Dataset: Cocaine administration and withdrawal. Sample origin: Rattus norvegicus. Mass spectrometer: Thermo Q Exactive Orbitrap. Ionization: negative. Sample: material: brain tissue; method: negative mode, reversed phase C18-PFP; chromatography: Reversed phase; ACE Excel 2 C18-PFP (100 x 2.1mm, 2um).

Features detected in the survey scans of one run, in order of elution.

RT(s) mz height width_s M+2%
314 833.6 4.1e4 3 -
314 656.3 2.8e4 3 -
314 243.2 2.6e4 4 -
314 621.3 2.5e4 2 -
314 598.6 2.4e4 2 -
314 317.3 2.4e4 2 -
314 605.2 2.3e4 4 -
314 517.2 2.2e4 2 -
314 868.2 2.2e4 2 -
314 384.3 2.1e4 4 -
314 604.1 2.1e4 2 -
314 548.1 2.0e4 3 -
314 622.1 1.9e4 4 -
314 684.8 1.9e4 3 -
314 648.5 1.9e4 6 -
314 973.9 1.8e4 2 -
314 635.7 1.5e4 2 -
314 360.3 1.5e4 4 -
314 672.6 1.5e4 3 -
314 687.5 1.5e4 4 -
314 712.6 1.5e4 5 -
314 432.4 1.4e4 2 -
314 559.1 1.2e4 4 -
314 894.1 1.1e4 2 -
314 205.2 1.1e4 4 -
314 242.2 1.1e4 2 -
314 553.4 9.0e3 3 -
314 949.2 8.6e3 3 -
314 388.2 8.3e3 3 -
314 639.6 8.0e3 3 -
314 774.1 8.0e3 6 -
314 677.4 8.0e3 2 -
314 782.5 7.3e3 2 -
315 737.4 3.7e4 2 -
315 821.5 3.4e4 8 -
315 259.0 3.0e4 2 -
315 448.4 2.7e4 3 -
315 446.5 2.2e4 2 -
315 364.8 1.7e4 2 -
315 659.4 1.7e4 6 -
315 627.3 1.6e4 2 -
315 329.3 1.4e4 5 -
315 883.1 6.5e3 4 -
315 555.3 6.1e3 6 -
315 567.3 2.1e4 3 -
315 831.6 1.9e4 3 -
315 449.0 1.8e4 3 -
315 365.3 1.8e4 3 -
315 680.5 1.3e4 2 -
315 651.4 1.1e4 3 -
315 718.7 1.1e4 2 -
315 305.2 1.0e4 3 -
315 405.2 8.3e3 7 -
315 883.6 6.0e3 4 -
316 400.2 4.8e4 3 -
316 630.5 3.4e4 1 -
316 786.0 3.3e4 3 -
316 321.1 3.3e4 7 -
316 804.1 2.9e4 2 -
316 750.7 2.1e4 3 -
316 849.9 1.7e4 5 -
316 419.3 1.4e4 4 -
316 815.4 1.3e4 3 -
316 113.0 1.3e4 2 -
316 688.3 1.3e4 4 -
316 806.2 1.2e4 2 -
316 932.4 1.1e4 5 -
316 922.5 8.9e3 2 -
316 161.1 6.9e3 2 -
316 839.8 6.4e3 1 -
316 634.3 4.8e4 1 -
316 682.6 3.6e4 3 -
316 373.0 3.4e4 2 -
316 658.6 3.1e4 3 -
316 323.3 2.5e4 1 -
316 383.2 2.3e4 4 -
316 832.0 2.3e4 8 -
316 869.1 2.2e4 7 -
316 429.2 2.0e4 4 -
316 143.2 1.8e4 1 -
316 818.1 1.8e4 2 -
316 361.2 1.6e4 2 -
316 845.4 1.5e4 7 -
316 902.3 1.4e4 6 -
316 789.2 1.1e4 4 -
316 881.6 1.1e4 2 -
316 879.5 9.2e3 3 -
316 613.3 7.6e3 3 -
316 927.2 3.1e4 1 -
316 89.0 2.7e4 3 -
316 829.9 2.4e4 1 -
316 309.3 2.4e4 2 -
316 514.9 2.0e4 2 -
316 653.0 1.7e4 2 -
316 713.5 1.4e4 6 -
316 633.7 1.2e4 3 -
316 486.2 1.2e4 2 -
316 513.7 8.6e3 2 -
316 645.2 7.6e3 4 -
316 813.4 6.3e3 2 -
317 491.6 3.3e4 3 -
317 639.2 2.5e4 2 -
317 834.7 2.2e4 2 -
317 670.5 1.8e4 3 -
317 475.3 1.6e4 2 -
317 537.5 1.5e4 3 -
317 514.6 1.5e4 3 -
317 698.6 1.3e4 3 -
317 436.6 1.3e4 3 -
317 953.5 4.0e4 2 -
317 929.7 3.8e4 3 -
317 284.3 3.0e4 2 -
317 674.6 2.3e4 5 -
317 647.5 1.3e4 8 -
317 187.1 1.2e4 3 -
317 197.2 9.3e3 2 -
317 715.0 8.1e3 3 -
317 445.5 3.6e4 5 -
317 353.3 3.2e4 3 -
317 606.8 2.7e4 3 -
317 343.1 2.2e4 2 -
317 615.3 1.9e4 3 -
317 610.3 1.9e4 3 -
317 184.1 1.8e4 4 -
317 890.3 1.4e4 8 -
318 247.2 3.2e4 3 -
318 657.7 2.7e4 2 -
318 558.7 2.1e4 3 -
318 717.6 4.9e4 2 -
318 397.5 4.6e4 1 -
318 930.7 4.2e4 2 -
318 185.1 3.3e4 4 -
318 285.2 2.4e4 3 -
318 641.2 2.4e4 3 -
318 449.5 2.2e4 3 -
318 607.5 2.0e4 2 -
318 341.2 4.7e4 2 -
318 878.6 2.2e4 2 -
319 399.5 2.9e4 3 -
320 871.5 3.9e4 4 -
320 642.5 3.7e4 3 -
320 307.2 3.0e4 2 -
321 213.1 4.3e4 4 -
321 724.4 2.8e4 3 -
322 386.8 2.5e4 2 -
322 326.0 3.8e4 3 -
323 377.1 4.8e4 3 -
324 672.0 3.7e4 3 -
324 466.3 4.7e4 3 -
327 643.4 3.2e4 3 -
328 378.8 3.3e4 4 -
328 581.4 3.1e4 2 -
328 660.6 3.8e4 6 -
329 766.3 3.3e4 2 -
329 591.1 4.3e4 2 -
329 677.6 4.3e4 3 -
329 819.7 2.5e4 3 -
329 571.3 1.6e4 4 -
329 418.5 1.6e4 2 -
330 895.3 4.6e4 3 -
330 299.3 4.5e4 4 -
330 595.7 3.1e4 2 -
330 847.1 2.8e4 1 -
330 775.6 2.7e4 4 -
330 780.2 2.0e4 4 -
330 622.5 1.6e4 2 -
330 785.9 1.5e4 2 -
330 925.2 1.1e4 3 -
330 846.3 3.2e4 2 -
330 713.4 9.7e3 3 -
330 109.1 7.7e3 3 -
330 648.6 4.5e4 6 -
330 524.6 3.7e4 3 -
330 447.3 3.6e4 2 -
330 632.6 2.2e4 5 -
330 912.3 2.1e4 2 -
330 924.5 2.1e4 3 -
330 365.6 2.0e4 4 -
330 312.4 2.0e4 2 -
330 829.3 1.9e4 2 -
330 555.7 1.7e4 2 -
330 387.2 1.7e4 2 -
330 171.1 1.6e4 2 -
330 143.2 1.6e4 2 -
330 481.4 1.4e4 4 -
330 429.1 1.3e4 3 -
330 396.4 1.3e4 4 -
330 201.0 1.2e4 2 -
330 816.1 1.1e4 3 -
330 752.5 1.0e4 4 -
330 95.0 7.0e3 4 -
330 887.2 6.1e3 4 -
331 659.1 4.1e4 4 -
331 355.1 4.1e4 3 -
331 972.3 3.9e4 3 -
331 952.2 3.2e4 2 -
331 980.4 3.2e4 3 -
331 781.1 2.5e4 2 -
331 927.2 2.1e4 2 -
331 405.3 1.9e4 2 -
